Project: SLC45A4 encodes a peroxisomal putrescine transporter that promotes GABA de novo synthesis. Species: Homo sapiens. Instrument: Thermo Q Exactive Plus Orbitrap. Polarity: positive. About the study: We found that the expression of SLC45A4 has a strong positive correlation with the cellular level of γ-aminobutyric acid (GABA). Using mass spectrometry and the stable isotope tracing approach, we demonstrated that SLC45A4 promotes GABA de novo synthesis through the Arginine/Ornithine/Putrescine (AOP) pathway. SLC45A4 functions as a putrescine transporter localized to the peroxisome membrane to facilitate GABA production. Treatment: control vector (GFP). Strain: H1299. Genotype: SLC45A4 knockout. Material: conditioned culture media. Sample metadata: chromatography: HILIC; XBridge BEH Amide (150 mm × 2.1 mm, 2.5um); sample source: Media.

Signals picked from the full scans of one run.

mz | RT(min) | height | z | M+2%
165.076 | 6.96 | 5.4e4 | - | -
302.197 | 6.96 | 4.5e4 | - | -
318.264 | 6.96 | 4.4e4 | - | -
230.140 | 6.96 | 5.1e4 | - | -
168.077 | 6.96 | 4.6e4 | - | -
550.913 | 6.97 | 1.1e5 | - | -
406.280 | 6.97 | 9.7e4 | - | -
182.139 | 6.97 | 4.2e4 | - | -
574.912 | 6.98 | 1.5e5 | - | -
182.103 | 6.98 | 1.1e5 | - | -
115.062 | 6.98 | 1.0e5 | - | -
592.940 | 6.98 | 7.3e4 | - | -
245.113 | 6.98 | 5.4e4 | - | -
149.081 | 6.98 | 4.5e4 | - | -
149.060 | 6.98 | 1.8e5 | - | -
533.884 | 6.98 | 6.6e4 | - | -
385.210 | 6.98 | 5.5e4 | - | -
119.086 | 6.98 | 4.6e4 | - | -
74.061 | 6.99 | 1.0e5 | - | -
89.055 | 6.99 | 5.3e4 | - | -
210.019 | 6.99 | 5.2e4 | - | -
174.149 | 6.99 | 4.9e4 | - | -
128.071 | 6.99 | 4.2e4 | - | -
227.992 | 7.00 | 1.8e5 | - | -
160.097 | 7.00 | 5.5e4 | - | -
268.968 | 7.00 | 4.4e4 | - | -
155.965 | 7.01 | 5.3e4 | - | -
153.103 | 7.01 | 5.2e4 | - | -
229.987 | 7.01 | 6.8e4 | - | -
250.995 | 7.01 | 6.4e4 | - | -
326.217 | 7.01 | 4.4e4 | - | -
130.061 | 7.02 | 1.2e5 | - | -
322.186 | 7.02 | 4.8e4 | - | -
168.063 | 7.02 | 4.7e4 | - | -
301.213 | 7.02 | 4.6e4 | - | -
227.089 | 7.02 | 4.5e4 | - | -
266.175 | 7.02 | 4.3e4 | - | -
196.155 | 7.02 | 4.3e4 | - | -
540.331 | 7.03 | 4.4e4 | - | -
157.050 | 7.04 | 5.4e4 | - | -
200.201 | 7.04 | 4.3e4 | - | -
143.082 | 7.04 | 4.2e4 | - | -
194.154 | 7.05 | 5.5e4 | - | -
611.943 | 7.05 | 5.4e4 | - | -
589.944 | 7.05 | 4.6e4 | - | -
247.885 | 7.06 | 4.4e4 | - | -
198.186 | 7.10 | 4.4e4 | - | -
209.139 | 7.11 | 4.7e4 | - | -
126.067 | 7.11 | 4.5e4 | - | -
197.090 | 7.12 | 7.8e4 | - | -
155.076 | 7.12 | 5.1e4 | - | -
180.049 | 7.13 | 5.2e4 | - | -
611.944 | 7.13 | 5.0e4 | - | -
158.068 | 7.15 | 4.4e4 | - | -
650.396 | 7.15 | 4.3e4 | - | -
76.040 | 7.16 | 7.7e4 | - | -
347.095 | 7.17 | 1.6e5 | - | -
369.077 | 7.17 | 8.0e4 | - | -
234.170 | 7.18 | 1.3e5 | - | -
232.023 | 7.26 | 6.1e4 | - | -
230.989 | 7.27 | 1.2e5 | - | -
242.079 | 7.29 | 2.2e5 | - | -
360.151 | 7.29 | 1.1e5 | - | -
207.018 | 7.29 | 6.0e4 | - | -
269.016 | 7.30 | 1.5e5 | - | -
611.944 | 7.32 | 4.6e4 | - | -
214.983 | 7.33 | 6.6e4 | - | -
233.005 | 7.33 | 5.4e4 | - | -
225.052 | 7.33 | 1.6e5 | - | -
197.968 | 7.35 | 4.4e4 | - | -
200.968 | 7.35 | 4.4e4 | - | -
244.094 | 7.36 | 1.9e5 | - | -
82.053 | 7.37 | 4.6e4 | - | -
163.983 | 7.38 | 5.0e4 | - | -
385.091 | 7.38 | 8.6e4 | - | -
259.105 | 7.38 | 5.3e4 | - | -
232.047 | 7.41 | 4.3e4 | - | -
309.218 | 7.41 | 4.3e4 | - | -
296.101 | 7.42 | 5.8e4 | - | -
264.145 | 7.44 | 4.5e4 | - | -
394.353 | 7.47 | 4.7e4 | - | -
209.129 | 7.47 | 5.2e4 | - | -
179.118 | 7.47 | 5.2e4 | - | -
591.938 | 7.48 | 1.5e5 | - | -
380.255 | 7.48 | 5.3e4 | - | -
289.293 | 7.48 | 4.3e4 | - | -
574.912 | 7.48 | 1.1e5 | - | -
610.932 | 7.48 | 8.3e4 | - | -
611.944 | 7.48 | 6.6e4 | - | -
438.380 | 7.48 | 5.5e4 | - | -
138.066 | 7.48 | 4.9e4 | - | -
246.976 | 7.48 | 4.7e4 | - | -
540.331 | 7.48 | 4.6e4 | - | -
147.134 | 7.50 | 1.5e5 | - | -
192.044 | 7.50 | 7.5e4 | - | -
333.022 | 7.50 | 4.7e4 | - | -
101.060 | 7.50 | 4.6e4 | - | -
437.035 | 7.51 | 1.3e5 | - | -
172.080 | 7.51 | 7.8e4 | - | -
213.022 | 7.51 | 6.0e4 | - | -
